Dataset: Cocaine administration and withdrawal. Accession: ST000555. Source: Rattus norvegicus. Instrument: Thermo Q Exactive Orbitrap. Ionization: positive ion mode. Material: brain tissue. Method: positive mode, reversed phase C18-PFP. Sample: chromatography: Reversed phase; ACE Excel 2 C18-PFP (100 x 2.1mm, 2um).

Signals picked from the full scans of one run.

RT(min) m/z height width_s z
3.65 460.4 6.5e4 2 -
3.65 403.9 5.8e4 3 -
3.65 95.2 5.7e4 5 -
3.65 784.4 4.5e4 2 1
3.65 384.2 4.1e4 2 -
3.65 909.3 4.0e4 4 -
3.65 939.7 3.9e4 2 1
3.65 682.5 3.5e4 2 1
3.66 901.5 8.8e4 3 1
3.66 212.2 4.7e4 4 -
3.66 540.4 3.6e4 4 -
3.66 914.6 3.4e4 3 1
3.66 820.2 2.8e4 3 -
3.67 184.1 5.5e4 4 -
3.67 121.1 4.0e4 12 -
3.67 290.0 4.0e4 4 -
3.67 382.1 2.8e4 5 -
3.67 318.7 2.6e4 4 -
3.68 312.8 7.2e4 4 -
3.69 431.0 6.8e4 2 -
3.69 794.6 3.4e4 6 -
3.69 432.1 3.4e4 2 -
3.69 403.0 3.4e4 2 -
3.69 399.1 3.2e4 2 -
3.69 557.5 3.1e4 2 -
3.69 555.7 3.1e4 2 -
3.69 373.1 2.7e4 5 -
3.69 558.8 2.6e4 2 -
3.69 429.9 1.1e5 3 -
3.69 394.9 8.6e4 2 -
3.69 476.0 8.3e4 2 -
3.69 359.2 6.6e4 3 -
3.69 407.1 6.4e4 2 -
3.69 363.2 5.5e4 2 1
3.69 103.2 5.5e4 92 -
3.69 400.1 5.0e4 2 -
3.69 409.1 4.8e4 2 -
3.69 408.1 4.3e4 3 -
3.69 467.0 3.8e4 2 1
3.69 364.3 3.7e4 2 1
